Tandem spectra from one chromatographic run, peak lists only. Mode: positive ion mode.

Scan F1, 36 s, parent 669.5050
msms = [(118.9966, 5), (393.9742, 6), (518.0155, 7), (519.9964, 5), (539.9984, 15), (541.0175, 9), (582.0057, 6), (582.0400, 6), (602.0298, 38), (603.0278, 7), (621.9325, 5), (622.0290, 100), (623.0286, 18), (659.9727, 6)]

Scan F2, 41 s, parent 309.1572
msms = [(129.0256, 24), (151.0387, 9), (169.0498, 12), (173.0536, 10), (181.0491, 91), (182.0513, 6), (214.0609, 7), (220.0359, 12), (225.0754, 85), (226.0769, 7), (231.0655, 53), (232.0702, 8), (242.0565, 17), (259.0270, 8), (260.0670, 31), (274.0437, 10), (275.0915, 100), (276.0931, 14)]

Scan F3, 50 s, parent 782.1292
msms = [(144.0795, 100), (145.0827, 14), (161.1064, 8), (622.0290, 20), (623.0243, 3)]

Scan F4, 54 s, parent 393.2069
msms = [(152.0723, 5), (153.0172, 7), (154.9837, 4), (179.0285, 5), (223.0564, 11), (247.0569, 6), (275.0570, 7), (280.9720, 4), (287.0686, 4), (303.0554, 4), (308.0827, 4), (323.2209, 4), (335.1530, 5), (355.9677, 4), (393.2084, 100)]

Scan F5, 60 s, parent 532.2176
msms = [(231.0639, 11), (250.0607, 7), (264.0652, 4), (265.0852, 9), (275.0607, 8), (275.0950, 14), (276.0953, 5), (293.0851, 8), (297.1120, 11), (311.0500, 5), (319.0861, 5), (325.1057, 17), (342.1093, 6), (343.0954, 7), (473.1027, 18), (473.1441, 100), (474.1495, 26), (475.1504, 8)]

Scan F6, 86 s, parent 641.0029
msms = [(288.9324, 5), (333.0566, 7), (373.9589, 5), (393.9813, 6), (496.5662, 4), (499.9937, 4), (517.9861, 6), (538.0071, 5), (540.0068, 8), (541.9944, 6), (562.0021, 4), (582.0091, 10), (601.8973, 4), (601.9512, 7), (602.0241, 100), (603.0297, 17), (604.0242, 7), (617.9583, 6)]

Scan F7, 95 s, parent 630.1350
msms = [(185.0055, 8), (201.0070, 9), (219.0168, 17), (303.0501, 100), (304.0546, 24), (324.0287, 18), (325.0310, 17), (331.1008, 92), (334.0628, 9), (347.0658, 14), (377.0209, 32), (395.0272, 9), (419.0225, 13), (485.0364, 23), (487.0638, 8), (503.0446, 10), (521.0582, 9), (622.0305, 10)]

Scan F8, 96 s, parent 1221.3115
msms = [(303.0499, 100), (304.0518, 16), (305.0562, 3), (465.1027, 12), (466.1073, 4), (611.1608, 2), (633.1411, 2)]

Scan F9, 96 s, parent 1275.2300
msms = [(303.0546, 11), (304.0598, 6), (443.0139, 6), (518.0189, 8), (519.0222, 83), (520.0303, 16), (521.0226, 8), (633.1432, 16), (634.1606, 5), (649.0978, 9), (656.0103, 9), (657.9348, 14), (658.0021, 100), (659.0099, 41), (660.0139, 12), (665.0761, 27), (666.0817, 14), (667.0884, 7)]

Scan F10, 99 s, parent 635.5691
msms = [(219.0186, 11), (237.0294, 9), (303.0494, 37), (324.0213, 12), (325.0389, 15), (331.1010, 81), (332.0957, 9), (340.9917, 10), (359.0049, 13), (377.0135, 22), (395.0258, 22), (487.0851, 8), (503.0533, 9), (539.9998, 7), (622.0297, 56), (623.0336, 7), (631.0907, 7), (633.1385, 100)]

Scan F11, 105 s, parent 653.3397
msms = [(602.0293, 6), (622.0242, 9), (653.3347, 100)]

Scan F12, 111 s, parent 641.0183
msms = [(105.9869, 5), (219.1500, 6), (223.0124, 8), (339.2216, 8), (393.9684, 7), (455.9971, 10), (517.9988, 9), (540.0013, 19), (541.0192, 6), (582.0220, 17), (601.9552, 14), (602.0198, 100), (603.0332, 11), (619.9761, 7), (637.9719, 6)]

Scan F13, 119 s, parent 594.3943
msms = [(127.0355, 5), (131.0830, 5), (149.1378, 5), (159.1133, 4), (161.0939, 4), (161.1335, 12), (173.1327, 5), (255.1246, 5), (255.2097, 56), (256.2104, 15), (273.2185, 7), (435.2771, 22), (436.2664, 5), (547.3546, 4), (576.3915, 100), (577.3932, 45), (578.3973, 11), (594.3900, 9)]

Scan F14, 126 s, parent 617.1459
msms = [(131.0760, 6), (159.0764, 7), (287.0549, 9), (308.0306, 17), (309.0348, 15), (329.9632, 6), (331.1017, 90), (332.1053, 10), (339.2151, 12), (393.9659, 15), (415.9723, 10), (455.9936, 14), (471.0885, 9), (475.9885, 10), (477.9852, 12), (540.0126, 31), (558.0117, 16), (617.1516, 100)]

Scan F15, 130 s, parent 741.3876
msms = [(235.1191, 1), (602.0408, 1), (622.0298, 1), (623.0361, 1), (741.3880, 100)]

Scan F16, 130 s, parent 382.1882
msms = [(115.9634, 100), (145.1031, 67), (191.1155, 77), (251.0823, 70), (268.9909, 58), (269.0816, 63), (277.0926, 60), (287.1438, 64), (288.1678, 58), (288.9580, 67), (304.1432, 89), (308.1369, 63), (321.2122, 73), (331.9680, 60), (337.1152, 68), (339.2213, 89), (347.1720, 63), (364.1479, 62)]

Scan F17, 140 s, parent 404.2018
msms = [(115.9644, 76), (117.9599, 94), (133.0624, 64), (149.0594, 47), (166.0256, 37), (177.0213, 38), (189.0865, 52), (233.0791, 49), (247.9452, 41), (306.1593, 42), (306.9662, 40), (332.9223, 39), (337.2047, 100), (339.2248, 86), (347.1676, 68), (349.1923, 62), (359.0951, 41), (404.2024, 93)]

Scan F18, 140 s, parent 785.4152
msms = [(109.0628, 2), (177.1133, 1), (200.1002, 2), (264.0722, 2), (359.0809, 1), (387.0605, 1), (785.4155, 100)]

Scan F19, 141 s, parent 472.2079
msms = [(110.0703, 9), (144.0551, 3), (161.0626, 3), (161.1149, 3), (178.0984, 57), (179.0981, 8), (184.1078, 6), (196.1073, 100), (197.1112, 15), (257.0453, 3), (264.9171, 3), (283.0835, 3), (300.1182, 3), (329.2064, 3), (393.0896, 3), (405.0849, 3), (470.3202, 3), (472.2072, 16)]

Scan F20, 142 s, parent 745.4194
msms = [(120.0827, 3), (319.1874, 3), (602.0248, 4), (603.0229, 3), (705.9822, 4), (742.3890, 5), (745.4198, 100)]

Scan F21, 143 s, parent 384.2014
msms = [(149.0532, 39), (180.1441, 36), (187.0617, 38), (191.0680, 74), (194.0824, 38), (290.1357, 37), (325.2039, 46), (340.2321, 35), (342.0985, 37), (351.9671, 39), (359.2417, 34), (384.2020, 100)]

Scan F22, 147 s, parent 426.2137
msms = [(139.0370, 32), (174.0514, 28), (180.1024, 100), (182.0746, 31), (189.0388, 26), (251.0688, 26), (254.1199, 26), (261.1349, 26), (287.0561, 42), (300.0684, 27), (351.1909, 34), (393.2029, 30), (426.2111, 94)]

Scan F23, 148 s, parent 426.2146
msms = [(133.0602, 11), (164.9981, 12), (180.1007, 100), (181.1041, 13), (207.0568, 12), (229.0554, 11), (231.0122, 12), (233.0757, 14), (281.0750, 11), (287.1105, 11), (303.1660, 11), (314.2049, 12), (331.1694, 14), (375.1986, 17), (391.2009, 13), (424.2234, 17), (426.2178, 58)]

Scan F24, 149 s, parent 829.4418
msms = [(177.1111, 6), (193.0666, 5), (209.0780, 6), (211.0865, 5), (235.0014, 5), (571.0442, 5), (604.0865, 5), (622.0254, 7), (705.2297, 5), (829.4425, 100)]

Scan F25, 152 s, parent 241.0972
msms = [(123.0812, 2), (154.0665, 18), (155.0619, 4), (179.0630, 2), (181.0752, 100), (182.0778, 10), (199.0398, 3), (199.0851, 66), (200.0898, 17), (216.0769, 5), (227.0883, 3)]

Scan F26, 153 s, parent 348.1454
msms = [(107.0237, 6), (107.0488, 36), (119.0334, 3), (136.0602, 100), (137.0609, 8), (138.1337, 3), (148.0620, 6), (154.0542, 3), (183.9650, 3), (242.1044, 27), (243.1022, 4), (348.1459, 7)]

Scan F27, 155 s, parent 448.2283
msms = [(89.0604, 40), (129.0561, 30), (133.0794, 36), (151.0387, 35), (159.0422, 32), (194.1184, 30), (207.0515, 33), (218.0600, 30), (219.1165, 30), (247.0882, 35), (305.1267, 35), (314.1167, 37), (331.1143, 31), (365.1429, 45), (391.1950, 32), (435.2205, 57), (445.2171, 37), (448.2224, 100)]

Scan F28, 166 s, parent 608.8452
msms = [(133.0843, 27), (155.0702, 16), (166.0885, 12), (243.1200, 14), (261.1311, 36), (305.1544, 18), (345.1810, 44), (346.1879, 16), (349.1820, 19), (351.1957, 12), (393.2074, 40), (437.2338, 25), (470.2656, 100), (481.2620, 21), (486.2596, 55), (487.2541, 15), (503.2507, 11), (565.2733, 14)]

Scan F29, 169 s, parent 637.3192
msms = [(133.0879, 3), (343.1638, 43), (344.1723, 100), (345.1758, 22), (346.1545, 2), (469.2583, 22), (470.2571, 7), (512.2375, 13), (602.0223, 3), (633.8411, 2), (634.3414, 3), (634.8422, 3), (637.3228, 25)]

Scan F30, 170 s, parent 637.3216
msms = [(271.1433, 2), (343.1671, 35), (344.1724, 100), (345.1776, 27), (346.1781, 3), (468.2486, 3), (469.2588, 13), (470.2624, 7), (512.2416, 12), (513.2455, 3), (602.0181, 3), (637.3228, 24)]

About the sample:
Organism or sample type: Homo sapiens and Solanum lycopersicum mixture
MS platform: maXis
Sample: extract: 70/30 methanol/water, SPE Oasis HLB; serum percent: 0; material: mixture of human serum (NIST SRM 1950), human fecal extracts and tomato seedling extract
Dataset: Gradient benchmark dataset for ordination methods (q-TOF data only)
